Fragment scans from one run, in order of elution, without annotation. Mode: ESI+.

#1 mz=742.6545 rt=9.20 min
250.251 <25> / 262.252 <100> / 263.254 <35> / 280.259 <25> / 309.274 <21> / 562.519 <68> / 563.525 <30> / 724.573 <98> / 725.576 <50> / 726.582 <19>.

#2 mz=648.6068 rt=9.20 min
115.112 <8> / 125.092 <7> / 316.297 <7> / 323.292 <17> / 324.300 <11> / 337.104 <100> / 338.104 <14> / 379.244 <7> / 645.480 <13> / 646.608 <9>.

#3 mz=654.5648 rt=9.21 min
337.105 <100> / 338.107 <45> / 343.225 <12> / 361.237 <20> / 371.237 <34> / 379.247 <12> / 425.387 <16> / 441.406 <12> / 651.513 <14> / 652.546 <17>.

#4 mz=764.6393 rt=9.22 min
167.123 <41> / 283.259 <100> / 287.174 <42> / 337.104 <42> / 365.137 <54> / 760.518 <43> / 760.561 <52> / 761.547 <45> / 762.557 <42> / 762.614 <52>.

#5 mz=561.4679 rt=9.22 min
117.089 <29> / 227.205 <55> / 241.163 <31> / 241.212 <42> / 255.238 <54> / 269.246 <100> / 296.268 <31> / 523.428 <59> / 544.496 <56> / 559.403 <60>.

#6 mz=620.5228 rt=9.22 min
269.248 <98> / 334.176 <89> / 365.141 <55> / 617.450 <85> / 617.807 <56> / 618.141 <65> / 618.435 <84> / 618.473 <100> / 618.562 <60> / 620.521 <89>.

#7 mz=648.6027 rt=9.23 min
117.089 <10> / 141.111 <6> / 175.135 <9> / 255.230 <8> / 323.291 <11> / 324.293 <7> / 337.104 <100> / 338.105 <9> / 645.470 <15> / 646.463 <9>.

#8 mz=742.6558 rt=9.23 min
262.252 <40> / 263.256 <10> / 280.259 <9> / 309.277 <12> / 544.506 <23> / 545.514 <10> / 562.517 <45> / 563.523 <29> / 724.570 <100> / 725.579 <45>.

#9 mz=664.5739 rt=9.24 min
117.090 <41> / 173.153 <72> / 174.152 <49> / 175.126 <49> / 214.154 <43> / 655.987 <96> / 661.475 <100> / 662.178 <59> / 662.539 <66> / 662.599 <43>.

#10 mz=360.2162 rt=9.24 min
105.033 <35> / 106.036 <6> / 132.985 <2> / 162.982 <3> / 163.076 <100> / 164.078 <16> / 164.103 <3> / 165.078 <3> / 199.136 <2> / 227.061 <2>.

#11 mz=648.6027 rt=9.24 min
117.090 <6> / 297.171 <7> / 323.296 <8> / 337.105 <100> / 338.109 <14> / 379.247 <8> / 593.514 <8> / 631.519 <7> / 645.471 <12> / 646.534 <6>.

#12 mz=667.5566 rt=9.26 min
115.112 <11> / 173.155 <20> / 233.178 <10> / 298.744 <9> / 656.502 <12> / 656.989 <9> / 664.507 <87> / 665.009 <100> / 665.510 <50> / 666.011 <17>.

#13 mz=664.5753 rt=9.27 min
115.111 <40> / 117.091 <32> / 173.153 <100> / 655.995 <53> / 656.497 <39> / 657.002 <73> / 658.473 <44> / 659.483 <29> / 661.469 <43> / 662.454 <29>.

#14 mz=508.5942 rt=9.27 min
93.070 <24> / 102.091 <46> / 105.047 <19> / 109.106 <19> / 256.261 <100> / 257.265 <39> / 284.295 <45> / 296.299 <19> / 337.099 <22> / 469.323 <18>.

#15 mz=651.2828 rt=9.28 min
279.154 <4> / 337.105 <100> / 338.110 <22> / 339.117 <6> / 343.238 <4> / 411.361 <6> / 631.504 <4> / 648.488 <4> / 648.568 <4> / 649.541 <13>.

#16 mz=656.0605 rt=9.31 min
115.111 <32> / 173.152 <100> / 174.157 <23> / 231.194 <53> / 233.172 <29> / 269.718 <25> / 298.742 <37> / 309.281 <27> / 401.229 <45> / 654.530 <24>.

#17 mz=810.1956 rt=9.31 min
115.112 <58> / 173.153 <51> / 175.131 <33> / 233.168 <33> / 283.263 <85> / 337.104 <67> / 365.136 <87> / 371.245 <38> / 499.337 <100> / 806.622 <38>.

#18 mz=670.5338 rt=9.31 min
115.111 <5> / 117.091 <5> / 173.154 <4> / 272.198 <5> / 658.476 <5> / 666.988 <69> / 667.490 <100> / 667.989 <48> / 668.490 <22> / 668.990 <5>.

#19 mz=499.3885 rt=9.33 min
97.067 <43> / 125.061 <44> / 126.061 <48> / 143.071 <100> / 164.083 <52> / 182.128 <41> / 280.022 <44> / 300.786 <43> / 493.332 <43> / 496.383 <48>.

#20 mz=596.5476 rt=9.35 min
125.094 <14> / 145.101 <8> / 167.108 <9> / 169.084 <8> / 195.100 <20> / 277.178 <30> / 293.173 <9> / 295.191 <100> / 296.192 <20> / 411.358 <11>.

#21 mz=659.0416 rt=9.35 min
115.112 <65> / 117.091 <29> / 173.154 <49> / 231.194 <49> / 233.174 <25> / 298.743 <27> / 656.001 <97> / 656.495 <100> / 656.996 <36> / 657.472 <47>.

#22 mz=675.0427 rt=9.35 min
255.232 <9> / 283.262 <21> / 337.103 <53> / 365.137 <100> / 366.137 <8> / 671.469 <8> / 671.494 <9> / 671.982 <9> / 673.474 <10> / 673.511 <12>.

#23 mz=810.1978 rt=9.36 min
173.151 <60> / 283.260 <100> / 284.268 <50> / 285.261 <41> / 337.103 <86> / 365.133 <81> / 499.337 <94> / 808.063 <37> / 808.579 <38> / 808.686 <83>.

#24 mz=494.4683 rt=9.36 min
99.045 <16> / 105.070 <10> / 119.085 <7> / 133.101 <18> / 147.118 <6> / 163.075 <9> / 175.113 <22> / 193.122 <100> / 194.128 <13> / 297.280 <9>.

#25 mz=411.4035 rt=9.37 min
95.084 <57> / 121.101 <89> / 133.096 <55> / 135.117 <84> / 141.091 <59> / 146.068 <84> / 183.114 <55> / 187.144 <100> / 371.420 <57> / 409.380 <93>.

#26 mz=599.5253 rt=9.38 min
153.091 <3> / 157.101 <4> / 195.099 <3> / 277.175 <5> / 295.190 <8> / 296.193 <5> / 365.134 <3> / 411.362 <100> / 412.367 <35> / 413.373 <7>.

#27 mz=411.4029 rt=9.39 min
103.053 <66> / 115.056 <63> / 119.084 <63> / 135.114 <100> / 240.235 <71> / 243.953 <71> / 323.271 <71> / 327.305 <82> / 328.304 <87> / 409.380 <92>.

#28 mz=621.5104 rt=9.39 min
227.200 <100> / 228.202 <32> / 283.262 <29> / 291.230 <28> / 295.189 <47> / 358.867 <21> / 619.435 <37> / 619.479 <30> / 619.544 <25> / 621.506 <38>.

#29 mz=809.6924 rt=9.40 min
173.153 <33> / 281.245 <29> / 283.262 <100> / 284.268 <38> / 365.136 <98> / 366.143 <33> / 806.679 <21> / 807.591 <26> / 807.667 <21> / 809.681 <53>.

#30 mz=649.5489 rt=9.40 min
117.090 <5> / 173.154 <4> / 233.173 <3> / 337.103 <100> / 338.105 <19> / 411.361 <4> / 646.463 <3> / 646.511 <4> / 647.443 <5> / 647.498 <4>.

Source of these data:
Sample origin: Homo sapiens
Instrument: maXis
Preparation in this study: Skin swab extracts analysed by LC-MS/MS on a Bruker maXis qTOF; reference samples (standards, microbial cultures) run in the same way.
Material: skin swab
Data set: Topobiographical molecular analysis of human skin
